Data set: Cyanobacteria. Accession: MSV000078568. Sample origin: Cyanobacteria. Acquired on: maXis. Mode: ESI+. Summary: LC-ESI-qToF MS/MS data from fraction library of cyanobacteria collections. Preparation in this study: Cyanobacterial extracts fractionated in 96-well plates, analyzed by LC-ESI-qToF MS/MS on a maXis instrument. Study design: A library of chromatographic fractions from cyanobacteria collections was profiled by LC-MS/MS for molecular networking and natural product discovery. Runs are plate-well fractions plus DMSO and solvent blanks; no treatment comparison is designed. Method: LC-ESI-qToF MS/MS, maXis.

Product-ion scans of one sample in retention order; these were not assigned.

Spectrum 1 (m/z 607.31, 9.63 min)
pk 607.29 100; pk 547.27 24; pk 548.27 12; pk 488.25 5; pk 505.22 5; pk 519.23 5; pk 461.23 5; pk 520.24 4; pk 462.23 4; pk 549.28 4; pk 575.28 4; pk 576.40 4; pk 447.21 3; pk 460.22 3; pk 604.42 3; pk 605.42 3; pk 336.92 3; pk 577.28 3; pk 576.88 3; pk 459.21 3; pk 491.21 3; pk 506.22 2

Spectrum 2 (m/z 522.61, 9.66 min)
pk 522.60 100; pk 520.59 7; pk 182.90 7; pk 192.06 7; pk 214.66 6; pk 271.71 6; pk 401.18 6; pk 503.74 6; pk 507.43 6; pk 285.29 5; pk 251.71 5; pk 325.17 5; pk 320.86 5; pk 321.91 5; pk 101.94 5; pk 215.16 5; pk 184.89 5; pk 388.85 5; pk 486.74 5; pk 318.87 5; pk 453.21 5; pk 505.34 5

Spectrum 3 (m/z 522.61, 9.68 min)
pk 522.60 100; pk 277.22 8; pk 305.32 7; pk 456.36 7; pk 520.58 7; pk 522.80 7; pk 332.11 7; pk 238.92 6; pk 204.99 6; pk 161.08 6; pk 331.18 5; pk 270.31 5; pk 507.49 5; pk 459.31 5; pk 253.63 5; pk 459.23 5; pk 263.18 5; pk 333.19 5; pk 386.06 5; pk 519.28 5; pk 519.32 5; pk 329.25 4

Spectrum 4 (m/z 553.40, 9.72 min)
pk 553.38 100; pk 550.61 12; pk 473.00 9; pk 550.67 9; pk 531.36 9; pk 518.34 8; pk 121.02 8; pk 216.92 8; pk 315.12 8; pk 253.13 7; pk 529.50 7; pk 497.08 7; pk 213.78 7; pk 214.43 6; pk 213.41 6; pk 421.91 6; pk 483.09 6; pk 550.25 6; pk 376.35 6; pk 113.06 6; pk 460.19 6; pk 489.20 6

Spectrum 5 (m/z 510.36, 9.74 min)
pk 510.34 100; pk 508.58 54; pk 510.57 21; pk 373.21 12; pk 210.12 12; pk 507.57 12; pk 493.41 11; pk 178.07 11; pk 499.86 11; pk 254.15 10; pk 465.27 10; pk 494.28 10; pk 414.26 10; pk 373.71 10; pk 404.58 10; pk 226.95 9; pk 478.66 9; pk 508.34 9; pk 222.19 9; pk 270.32 9; pk 371.16 9; pk 314.28 8

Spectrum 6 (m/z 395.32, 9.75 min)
pk 395.31 100; pk 393.21 15; pk 329.25 6; pk 232.93 6; pk 158.97 6; pk 395.16 5; pk 268.28 5; pk 351.18 5

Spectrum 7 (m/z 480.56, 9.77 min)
pk 480.55 100; pk 480.81 10; pk 480.65 9; pk 270.28 8; pk 445.28 8; pk 418.25 8; pk 480.39 8; pk 477.37 7; pk 480.50 5

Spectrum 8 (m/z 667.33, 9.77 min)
pk 667.31 100; pk 549.28 30; pk 566.29 26; pk 550.29 17; pk 503.24 17; pk 521.29 14; pk 465.23 13; pk 522.28 13; pk 522.33 12; pk 567.30 12; pk 505.28 12; pk 575.26 11; pk 407.22 11; pk 479.96 10; pk 577.26 10; pk 226.95 10; pk 421.23 9; pk 532.85 9; pk 636.38 9; pk 422.25 9; pk 507.28 9; pk 623.31 8

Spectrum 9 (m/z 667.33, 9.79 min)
pk 667.31 100; pk 549.28 36; pk 649.32 14; pk 226.95 13; pk 551.27 11; pk 492.20 11; pk 477.21 11; pk 448.26 11; pk 575.26 10; pk 494.26 10; pk 503.24 9; pk 566.29 9; pk 593.28 9; pk 521.30 9; pk 422.24 9; pk 463.20 9; pk 465.23 8; pk 501.23 8; pk 466.23 7; pk 567.29 7; pk 175.96 7; pk 561.89 7

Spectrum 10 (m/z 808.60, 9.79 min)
pk 808.58 100; pk 631.57 37; pk 653.56 22; pk 195.00 20; pk 632.57 17; pk 163.15 15; pk 474.27 15; pk 176.99 12; pk 618.60 12; pk 280.27 12; pk 430.91 11; pk 494.57 11; pk 120.96 11; pk 161.13 11; pk 214.15 11; pk 158.96 11; pk 109.10 10; pk 184.08 10; pk 456.25 10; pk 707.42 10; pk 157.10 10; pk 146.98 9

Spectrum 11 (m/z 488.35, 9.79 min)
pk 488.33 100; pk 432.50 10; pk 485.33 10; pk 258.90 8; pk 486.80 8; pk 425.78 8; pk 417.22 8; pk 477.85 8; pk 429.77 7; pk 268.84 7; pk 486.38 7; pk 159.76 7; pk 449.37 7; pk 353.26 6; pk 477.33 6

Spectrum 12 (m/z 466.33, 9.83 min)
pk 466.53 100; pk 466.32 48; pk 343.73 9; pk 422.76 9; pk 329.18 9; pk 185.89 7; pk 324.15 7; pk 397.25 7; pk 463.31 7; pk 466.59 7; pk 463.38 6; pk 228.95 6; pk 267.19 6; pk 382.23 6; pk 240.26 6; pk 260.17 6; pk 384.21 6; pk 198.05 6; pk 250.25 6; pk 398.34 6; pk 455.34 6; pk 464.34 6

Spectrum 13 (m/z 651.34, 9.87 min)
pk 651.31 100; pk 559.27 24; pk 633.31 14; pk 578.28 12; pk 486.20 12; pk 560.27 12; pk 580.27 12; pk 514.24 11; pk 649.44 11; pk 588.26 11; pk 648.43 10; pk 587.26 10; pk 226.95 10; pk 503.23 9; pk 549.28 9; pk 460.22 9; pk 488.21 8; pk 561.28 8; pk 362.92 8; pk 499.22 8; pk 541.21 8; pk 651.40 8

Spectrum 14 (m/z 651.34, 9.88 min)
pk 651.32 100; pk 559.27 26; pk 560.27 16; pk 587.26 13; pk 633.31 9; pk 579.30 9; pk 422.24 7; pk 561.28 7; pk 503.24 7; pk 549.28 7; pk 532.24 7; pk 504.26 7; pk 578.28 6; pk 499.23 6; pk 579.85 6; pk 513.22 5; pk 487.21 5; pk 562.31 5; pk 226.95 5; pk 648.45 4; pk 531.24 4; pk 621.90 4

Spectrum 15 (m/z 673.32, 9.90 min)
pk 673.30 100; pk 600.27 25; pk 669.38 14; pk 671.47 13; pk 633.32 13; pk 628.24 13; pk 627.25 12; pk 671.74 11; pk 673.43 11; pk 340.22 10; pk 226.95 10; pk 122.10 10; pk 643.50 10; pk 565.28 10; pk 584.41 10; pk 211.05 9; pk 650.61 9; pk 671.41 9; pk 639.37 9; pk 639.91 9; pk 83.95 9; pk 268.97 9

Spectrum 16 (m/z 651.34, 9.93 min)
pk 651.32 100; pk 559.27 53; pk 579.26 39; pk 560.27 36; pk 633.31 28; pk 580.26 19; pk 535.26 19; pk 473.23 15; pk 480.25 12; pk 588.27 10; pk 477.26 10; pk 479.23 10; pk 474.22 10; pk 647.43 10; pk 227.95 9; pk 594.27 9; pk 445.37 8; pk 587.27 8; pk 593.27 8; pk 321.86 8; pk 380.90 8; pk 448.29 8

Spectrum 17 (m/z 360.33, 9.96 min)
pk 360.32 100; pk 158.96 14; pk 226.95 13; pk 360.38 10; pk 172.92 6; pk 358.14 6; pk 328.30 5; pk 229.15 5; pk 300.64 5; pk 345.36 5; pk 358.20 5; pk 193.07 5; pk 321.88 5; pk 358.41 5; pk 274.15 5; pk 159.97 4; pk 206.00 4; pk 245.12 4; pk 360.23 4

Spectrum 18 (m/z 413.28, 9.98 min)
pk 413.27 100; pk 410.47 17; pk 301.14 11; pk 302.15 9; pk 338.33 8; pk 371.17 7; pk 240.39 7; pk 147.07 7; pk 189.01 6; pk 206.21 6; pk 394.25 5; pk 361.99 5; pk 145.10 5; pk 359.59 5; pk 413.36 5; pk 410.31 5; pk 372.96 5; pk 411.48 5; pk 109.10 5; pk 184.88 4; pk 237.25 4; pk 339.35 4

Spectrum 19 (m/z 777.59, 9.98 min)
pk 777.57 100; pk 774.89 14; pk 619.56 13; pk 627.52 11; pk 774.59 11; pk 572.82 10; pk 439.16 9; pk 443.27 9; pk 775.87 9; pk 322.88 9; pk 775.61 8; pk 441.34 8; pk 195.07 8; pk 102.21 8; pk 394.26 8; pk 413.26 8; pk 430.93 8; pk 445.33 8; pk 556.30 7; pk 604.51 7; pk 392.32 7; pk 498.90 7

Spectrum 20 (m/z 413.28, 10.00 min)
pk 413.26 100; pk 410.47 10; pk 301.14 10; pk 411.47 7; pk 394.26 6; pk 140.15 5; pk 413.15 5; pk 189.02 5; pk 413.35 4; pk 374.80 4; pk 127.29 4; pk 196.58 4; pk 109.10 4; pk 370.11 4; pk 393.77 4; pk 171.00 4; pk 396.36 3; pk 371.15 3; pk 173.10 3; pk 245.17 3; pk 339.22 3; pk 244.37 3

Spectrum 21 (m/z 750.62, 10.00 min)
pk 413.27 100; pk 414.27 25; pk 301.14 13; pk 415.27 8; pk 302.14 5; pk 277.18 3; pk 360.33 3; pk 747.86 2; pk 189.02 2

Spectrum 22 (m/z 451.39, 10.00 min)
pk 451.38 100; pk 413.26 16; pk 184.89 6; pk 275.93 6; pk 393.21 6; pk 130.07 6; pk 170.98 6; pk 321.37 6; pk 421.77 6; pk 338.35 5; pk 353.24 5; pk 277.19 5; pk 387.80 5; pk 48.01 5; pk 317.91 5; pk 383.83 5; pk 389.23 5; pk 266.13 5; pk 381.29 5; pk 446.16 5; pk 451.17 5; pk 270.98 5

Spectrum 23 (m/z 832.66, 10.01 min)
pk 495.30 100; pk 496.30 31; pk 494.57 12; pk 198.97 9; pk 495.57 9; pk 830.57 8; pk 497.30 8; pk 360.31 6; pk 226.95 6; pk 773.50 5; pk 832.56 4; pk 373.35 4; pk 625.88 4; pk 395.26 4; pk 286.31 4; pk 560.88 4; pk 254.95 4; pk 495.41 4; pk 534.28 4; pk 375.28 4; pk 401.25 4; pk 430.90 4

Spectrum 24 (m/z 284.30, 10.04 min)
pk 284.29 100; pk 284.17 2; pk 282.28 2; pk 46.56 2; pk 108.89 1; pk 141.04 1; pk 61.54 1; pk 195.94 1; pk 153.16 1; pk 171.17 1; pk 105.95 1; pk 180.41 1; pk 153.14 1; pk 243.89 1; pk 152.32 1; pk 183.22 1; pk 194.23 1; pk 120.85 1; pk 225.24 1; pk 281.42 1; pk 201.29 1; pk 273.09 1

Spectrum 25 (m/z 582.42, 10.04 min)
pk 582.40 100; pk 579.25 14; pk 503.24 11; pk 226.95 8; pk 535.26 8; pk 580.26 7; pk 505.26 6; pk 522.46 6; pk 537.28 6; pk 245.25 5; pk 504.25 5; pk 180.57 5; pk 536.28 5; pk 314.84 5; pk 330.24 5; pk 582.33 5; pk 173.16 5; pk 292.90 5; pk 246.12 5; pk 453.22 5; pk 491.25 4; pk 244.18 4

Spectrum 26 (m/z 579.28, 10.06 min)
pk 579.26 100; pk 535.27 50; pk 503.24 48; pk 576.39 24; pk 488.21 23; pk 142.13 22; pk 238.91 22; pk 577.39 22; pk 173.13 21; pk 214.15 21; pk 506.25 21; pk 300.44 20; pk 421.24 19; pk 551.26 19; pk 362.26 18; pk 473.20 17; pk 128.95 16; pk 462.16 16; pk 299.73 16; pk 353.20 16; pk 379.91 16; pk 460.22 16

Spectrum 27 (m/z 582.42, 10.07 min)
pk 582.40 100; pk 579.26 21; pk 580.26 19; pk 106.95 12; pk 226.95 10; pk 503.24 10; pk 444.87 9; pk 515.40 8; pk 582.63 8; pk 535.26 8; pk 464.52 7; pk 179.91 7; pk 514.68 7; pk 571.90 6; pk 214.16 6; pk 582.21 6; pk 242.93 6; pk 337.16 6; pk 507.27 6; pk 536.28 6; pk 579.34 6; pk 379.91 6

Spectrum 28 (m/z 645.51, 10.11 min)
pk 645.48 100; pk 226.95 31; pk 643.46 16; pk 507.15 13; pk 306.89 11; pk 442.88 10; pk 642.42 9; pk 641.45 9; pk 450.39 9; pk 643.41 9; pk 642.00 9; pk 311.20 8; pk 310.29 8; pk 134.02 8; pk 472.21 7; pk 398.29 7; pk 643.51 7; pk 440.82 7; pk 576.39 7; pk 603.44 7; pk 352.90 7; pk 430.92 7

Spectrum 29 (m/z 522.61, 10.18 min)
pk 522.60 100; pk 520.58 5; pk 270.31 3; pk 320.86 3; pk 519.84 2; pk 271.32 2; pk 288.93 2; pk 520.53 2; pk 522.50 2; pk 507.50 2; pk 447.71 2; pk 270.12 2; pk 220.94 2; pk 271.91 1; pk 491.40 1; pk 228.40 1; pk 190.06 1; pk 522.24 1; pk 519.35 1; pk 522.97 1; pk 224.62 1; pk 258.67 1

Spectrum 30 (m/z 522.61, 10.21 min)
pk 522.60 100; pk 419.32 3; pk 481.33 3; pk 522.39 2; pk 270.32 2; pk 184.89 2; pk 388.85 2; pk 429.56 2; pk 520.07 2; pk 271.32 2; pk 488.33 2; pk 312.23 2; pk 320.87 2; pk 522.27 2; pk 201.97 2; pk 268.30 2; pk 249.84 1; pk 317.90 1; pk 520.42 1; pk 276.39 1; pk 264.77 1; pk 332.63 1

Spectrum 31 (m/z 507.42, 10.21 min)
pk 405.30 100; pk 507.40 97; pk 505.36 42; pk 153.30 34; pk 256.30 32; pk 171.14 31; pk 504.30 31; pk 221.19 30; pk 505.33 29; pk 291.20 29; pk 504.81 29; pk 365.30 28; pk 139.07 28; pk 282.32 28; pk 313.85 27; pk 181.05 26; pk 407.31 26; pk 184.89 25; pk 226.95 25; pk 136.08 24; pk 505.46 24; pk 301.17 23

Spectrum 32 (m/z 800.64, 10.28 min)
pk 184.07 100; pk 800.62 42; pk 226.95 11; pk 430.92 9; pk 166.06 7; pk 497.99 5; pk 596.78 5; pk 185.08 5; pk 197.11 5; pk 368.13 5; pk 389.87 5; pk 183.42 5; pk 264.15 5; pk 628.40 4; pk 380.15 4; pk 141.50 4; pk 797.52 4; pk 107.61 4; pk 249.11 4; pk 329.04 4; pk 474.95 4; pk 631.55 4

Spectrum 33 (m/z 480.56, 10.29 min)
pk 480.55 100; pk 158.98 9; pk 346.24 9; pk 228.93 9; pk 256.30 8; pk 254.28 8; pk 480.18 8; pk 444.82 8; pk 445.77 8; pk 442.32 8; pk 478.23 8; pk 243.15 7; pk 379.60 7; pk 296.89 7; pk 284.29 6; pk 413.26 6; pk 477.42 6

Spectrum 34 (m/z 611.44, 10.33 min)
pk 611.42 100; pk 609.45 7; pk 200.95 7; pk 609.42 6; pk 158.96 6; pk 301.72 5; pk 609.30 5; pk 339.13 5; pk 283.26 5; pk 429.31 5; pk 272.70 4; pk 318.88 4; pk 333.21 4; pk 167.66 4; pk 240.90 4; pk 363.85 4; pk 580.31 4; pk 608.92 4; pk 576.38 4; pk 111.08 4; pk 280.47 4; pk 441.25 4

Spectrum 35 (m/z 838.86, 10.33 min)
pk 226.95 100; pk 498.90 16; pk 566.89 15; pk 438.50 12; pk 702.85 12; pk 430.91 11; pk 634.87 11; pk 158.96 10; pk 297.10 9; pk 362.92 9; pk 388.22 9; pk 471.97 9; pk 388.84 8; pk 770.84 8; pk 364.97 8; pk 374.95 8; pk 593.25 8; pk 299.19 7; pk 519.78 7; pk 768.77 7; pk 429.30 7; pk 836.53 7

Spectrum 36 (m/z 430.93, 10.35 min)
pk 226.95 100; pk 158.96 21; pk 294.94 19; pk 227.96 18; pk 217.16 12; pk 72.32 10; pk 200.44 10; pk 431.25 10; pk 429.29 9; pk 227.10 9; pk 362.92 9; pk 388.23 9; pk 398.69 9; pk 277.14 8; pk 411.24 8; pk 227.14 8; pk 275.62 8; pk 320.86 8; pk 158.02 8; pk 226.12 8; pk 384.81 8; pk 393.31 8

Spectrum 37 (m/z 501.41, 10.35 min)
pk 501.39 100; pk 226.95 84; pk 184.89 22; pk 501.35 17; pk 320.86 15; pk 158.96 15; pk 388.85 13; pk 345.20 12; pk 221.83 11; pk 296.87 10; pk 177.09 10; pk 362.93 10; pk 463.19 10; pk 61.68 9; pk 498.31 9; pk 227.96 9; pk 501.50 9; pk 275.20 9; pk 376.25 9; pk 498.57 9; pk 216.92 9; pk 411.27 8

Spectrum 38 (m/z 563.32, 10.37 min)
pk 563.30 100; pk 535.30 10; pk 226.95 7; pk 430.92 6; pk 447.22 6; pk 448.22 4; pk 461.23 4; pk 362.92 4; pk 520.28 3; pk 448.25 3; pk 435.25 3; pk 534.26 3; pk 536.31 2; pk 158.96 2; pk 434.25 2; pk 517.26 2; pk 561.39 2; pk 420.22 2; pk 559.51 2; pk 449.22 2; pk 90.97 2; pk 507.27 2

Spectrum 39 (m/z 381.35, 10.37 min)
pk 381.33 100; pk 147.95 9; pk 213.11 7; pk 158.96 6; pk 107.97 5; pk 380.98 5; pk 381.23 5; pk 379.34 5; pk 381.28 5

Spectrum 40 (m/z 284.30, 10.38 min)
pk 284.29 100; pk 231.12 10; pk 202.98 8; pk 177.15 8; pk 195.87 8; pk 272.43 8; pk 279.92 8; pk 284.33 8; pk 267.29 7; pk 158.89 7; pk 203.33 7; pk 244.15 6; pk 243.88 6; pk 69.08 6

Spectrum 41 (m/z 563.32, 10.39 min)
pk 563.30 100; pk 362.93 16; pk 226.95 9; pk 535.27 8; pk 158.96 8; pk 461.23 8; pk 447.21 7; pk 492.40 6; pk 493.41 5; pk 535.30 5; pk 563.38 5; pk 430.91 4; pk 489.27 4; pk 561.38 4; pk 462.24 4; pk 536.28 4; pk 434.21 4; pk 434.24 4; pk 435.25 4; pk 294.94 3; pk 507.28 3; pk 548.26 3

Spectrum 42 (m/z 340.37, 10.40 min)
pk 340.36 100; pk 338.34 41; pk 321.31 8; pk 154.35 7; pk 97.85 6; pk 181.16 6; pk 114.10 6; pk 296.39 6; pk 257.60 6; pk 317.17 6; pk 247.19 5; pk 338.11 5; pk 111.12 5; pk 196.79 5; pk 212.19 5; pk 303.30 5; pk 340.67 5; pk 183.22 5; pk 135.12 5; pk 338.21 5; pk 205.19 4; pk 203.10 4

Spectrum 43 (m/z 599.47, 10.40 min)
pk 599.45 100; pk 599.38 9; pk 226.95 8; pk 243.18 8; pk 465.22 7; pk 243.68 7; pk 185.13 6; pk 225.16 6; pk 460.92 6; pk 399.27 6; pk 175.08 5; pk 223.14 5; pk 225.92 5; pk 264.12 5; pk 444.25 5; pk 187.10 5; pk 289.23 5; pk 456.33 5; pk 158.96 5; pk 195.89 5; pk 340.35 5; pk 243.04 5

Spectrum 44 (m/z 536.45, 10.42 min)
pk 536.43 100; pk 536.61 20; pk 502.62 5; pk 471.78 4; pk 533.82 4; pk 533.33 4; pk 415.46 4; pk 378.81 4; pk 265.10 4; pk 416.87 4; pk 465.79 3; pk 471.82 3; pk 418.33 3; pk 468.21 3; pk 482.52 3; pk 529.37 3; pk 534.84 3; pk 536.23 3; pk 184.88 3; pk 439.50 3; pk 92.84 3; pk 399.21 3

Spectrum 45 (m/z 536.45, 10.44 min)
pk 536.43 100; pk 536.61 15; pk 226.95 5; pk 298.19 5; pk 330.21 4; pk 533.83 4; pk 330.91 4; pk 502.96 4; pk 473.00 3; pk 534.39 3; pk 533.34 3; pk 402.79 3; pk 439.51 3; pk 449.31 3; pk 516.40 3; pk 523.43 3; pk 442.86 3; pk 195.15 3; pk 362.93 3; pk 536.16 3; pk 345.20 3; pk 324.19 3

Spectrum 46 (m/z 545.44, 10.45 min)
pk 545.42 100; pk 419.27 6; pk 420.29 5; pk 502.50 4; pk 429.29 3; pk 112.05 3; pk 293.14 3; pk 199.09 3; pk 236.10 3; pk 190.98 3; pk 434.91 3; pk 545.53 3; pk 542.65 3; pk 448.32 3; pk 543.39 3; pk 543.42 3; pk 181.01 3; pk 320.16 3; pk 411.22 3; pk 542.40 3; pk 162.94 2; pk 311.08 2

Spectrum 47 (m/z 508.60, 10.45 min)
pk 508.58 100; pk 306.89 14; pk 115.07 13; pk 505.31 11; pk 239.05 11; pk 492.58 10; pk 371.17 10; pk 443.33 10; pk 300.95 9; pk 186.11 9; pk 447.79 9; pk 280.31 8; pk 158.97 8; pk 279.23 8; pk 465.20 8; pk 474.81 8; pk 339.05 8; pk 505.42 8; pk 205.06 7; pk 482.22 7; pk 506.92 7; pk 508.65 7

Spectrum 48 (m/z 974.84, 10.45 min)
pk 494.56 100; pk 495.57 36; pk 362.92 35; pk 226.95 24; pk 158.96 17; pk 770.84 15; pk 430.92 14; pk 325.71 13; pk 496.57 11; pk 772.86 11; pk 702.86 10; pk 321.87 10; pk 701.85 9; pk 508.57 9; pk 666.84 9; pk 301.17 9; pk 506.51 9; pk 64.44 8; pk 495.53 8; pk 838.83 8; pk 227.97 8; pk 480.58 8

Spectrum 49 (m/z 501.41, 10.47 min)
pk 501.39 100; pk 226.95 33; pk 184.89 13; pk 362.93 10; pk 498.40 9; pk 499.36 6; pk 321.86 6; pk 290.35 4; pk 250.88 4; pk 321.08 4; pk 466.31 4; pk 254.69 4; pk 337.67 4; pk 297.22 4; pk 63.06 4; pk 232.91 4; pk 331.20 4; pk 398.96 4; pk 78.85 4; pk 176.92 4; pk 275.13 4; pk 311.23 4

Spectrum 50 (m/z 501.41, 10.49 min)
pk 501.39 100; pk 226.95 24; pk 498.38 21; pk 499.38 16; pk 158.96 10; pk 320.86 6; pk 362.93 4; pk 227.95 4; pk 388.86 4; pk 283.20 4; pk 498.58 4; pk 276.15 3; pk 430.90 3; pk 249.11 3; pk 498.31 3; pk 109.10 3; pk 184.54 3; pk 228.96 3; pk 253.87 3; pk 275.12 2; pk 471.07 2; pk 122.58 2

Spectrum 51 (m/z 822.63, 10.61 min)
pk 822.60 100; pk 146.98 38; pk 226.95 28; pk 639.54 19; pk 617.56 13; pk 494.56 12; pk 618.56 11; pk 763.52 9; pk 362.92 9; pk 488.43 8; pk 570.79 8; pk 321.87 8; pk 336.96 8; pk 176.99 7; pk 566.89 7; pk 678.69 7; pk 820.39 7; pk 142.09 7; pk 147.01 7; pk 279.27 7; pk 524.83 7; pk 786.60 7

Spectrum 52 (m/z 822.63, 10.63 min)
pk 822.60 100; pk 146.98 32; pk 226.95 30; pk 617.55 23; pk 639.53 15; pk 164.95 12; pk 198.97 12; pk 819.50 12; pk 412.97 11; pk 274.76 11; pk 687.45 11; pk 608.90 10; pk 764.54 10; pk 194.00 10; pk 787.48 9; pk 165.16 9; pk 294.94 9; pk 582.77 9; pk 779.37 9; pk 469.94 9; pk 523.59 9; pk 617.06 8

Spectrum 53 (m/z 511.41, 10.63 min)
pk 511.40 100; pk 508.58 52; pk 509.58 52; pk 442.87 17; pk 238.91 15; pk 306.90 14; pk 465.74 12; pk 188.60 11; pk 340.96 11; pk 262.86 11; pk 242.93 10; pk 442.30 10; pk 158.97 10; pk 275.35 10; pk 435.27 10; pk 270.31 9; pk 468.35 9; pk 96.08 9; pk 307.80 9; pk 426.13 9; pk 439.15 9; pk 441.29 9

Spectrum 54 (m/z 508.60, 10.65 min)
pk 508.58 100; pk 226.95 18; pk 506.56 18; pk 441.29 16; pk 508.89 14; pk 257.30 12; pk 292.98 11; pk 158.96 11; pk 396.32 11; pk 502.40 11; pk 439.16 10; pk 484.27 10; pk 489.41 10; pk 413.84 10; pk 456.85 10; pk 444.51 10; pk 118.36 9; pk 230.89 9; pk 492.57 9; pk 320.87 9; pk 372.16 9; pk 444.14 9

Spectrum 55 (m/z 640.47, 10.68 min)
pk 640.44 100; pk 507.14 5; pk 226.95 4; pk 283.26 3; pk 214.15 3; pk 360.24 3; pk 637.96 3; pk 640.09 3; pk 611.92 3; pk 362.94 3; pk 631.94 2; pk 632.45 2; pk 371.17 2; pk 638.46 2; pk 158.96 2; pk 372.17 2; pk 565.31 2; pk 640.14 2; pk 520.57 2; pk 500.91 2; pk 545.64 2; pk 214.65 2

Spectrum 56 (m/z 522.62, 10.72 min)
pk 522.60 100; pk 270.32 2; pk 520.58 2; pk 184.89 1; pk 522.29 1; pk 320.86 1; pk 522.54 1; pk 456.84 1; pk 473.24 1; pk 271.87 1; pk 489.88 1; pk 465.15 1; pk 389.32 1; pk 522.73 1; pk 402.27 1; pk 160.93 1; pk 375.25 1; pk 397.29 1; pk 183.00 1; pk 405.99 1; pk 450.37 1; pk 162.84 1

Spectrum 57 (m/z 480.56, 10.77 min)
pk 480.51 100; pk 480.55 94; pk 441.30 16; pk 369.90 11; pk 250.62 10; pk 411.32 9; pk 343.90 9; pk 116.11 9; pk 478.37 9; pk 373.21 8; pk 285.32 8; pk 379.34 8; pk 311.31 8; pk 184.90 7; pk 258.28 7; pk 304.99 7; pk 480.38 7; pk 284.28 7; pk 346.96 7; pk 348.80 7; pk 256.30 7; pk 478.29 7

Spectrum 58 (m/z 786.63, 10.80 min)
pk 631.56 100; pk 786.60 54; pk 632.56 28; pk 226.95 26; pk 195.00 25; pk 786.53 16; pk 263.14 16; pk 633.57 16; pk 158.96 15; pk 430.92 15; pk 311.12 14; pk 514.88 13; pk 609.91 13; pk 176.99 13; pk 362.92 13; pk 196.02 12; pk 516.04 12; pk 184.08 12; pk 188.55 11; pk 123.12 11; pk 329.16 11; pk 294.94 11

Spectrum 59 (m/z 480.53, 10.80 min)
pk 480.55 100; pk 441.30 12; pk 257.27 8; pk 174.18 7; pk 228.23 7; pk 371.17 7; pk 480.18 7; pk 213.27 7; pk 480.76 7; pk 227.64 7; pk 388.50 7; pk 439.86 7; pk 480.61 7; pk 158.96 7; pk 243.15 6; pk 283.15 6; pk 478.43 6; pk 480.24 6; pk 444.31 6; pk 190.91 6; pk 462.51 6; pk 412.03 5

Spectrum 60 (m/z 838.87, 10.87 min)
pk 226.95 100; pk 566.89 44; pk 362.93 33; pk 702.86 28; pk 430.92 25; pk 158.96 24; pk 838.81 13; pk 634.87 12; pk 200.42 11; pk 498.89 10; pk 707.84 9; pk 242.93 9; pk 612.47 9; pk 834.53 9; pk 770.84 9; pk 136.11 9; pk 320.85 9; pk 228.96 8; pk 563.29 8; pk 633.27 8; pk 824.99 8; pk 294.95 8

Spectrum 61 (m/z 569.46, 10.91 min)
pk 569.44 100; pk 226.95 14; pk 158.96 8; pk 362.93 7; pk 430.91 5; pk 294.94 4; pk 569.34 3; pk 566.62 2; pk 569.36 2; pk 272.69 2; pk 569.08 2; pk 544.77 2; pk 254.29 2; pk 214.16 2; pk 532.35 2; pk 565.91 2; pk 313.81 2; pk 569.32 2; pk 296.95 1; pk 397.30 1; pk 455.33 1; pk 306.91 1

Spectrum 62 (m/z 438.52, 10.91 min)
pk 438.50 100; pk 371.16 4; pk 351.85 3; pk 435.59 3; pk 438.30 3; pk 438.63 3; pk 161.02 2; pk 165.01 2; pk 436.34 2; pk 438.25 2; pk 365.43 2; pk 436.48 2; pk 198.19 2; pk 214.26 2; pk 196.66 2; pk 372.16 2; pk 241.27 2; pk 362.34 2; pk 436.22 2; pk 303.51 2; pk 242.28 2

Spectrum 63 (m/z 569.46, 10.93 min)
pk 569.44 100; pk 226.95 11; pk 362.93 7; pk 430.92 7; pk 294.94 5; pk 158.97 5; pk 569.31 3; pk 492.56 3; pk 426.33 2; pk 537.00 2; pk 54.14 2; pk 364.93 2; pk 266.52 2; pk 431.93 2; pk 411.01 2; pk 445.95 2; pk 229.10 2; pk 493.01 2; pk 530.59 2; pk 425.33 2; pk 567.45 2; pk 227.96 2
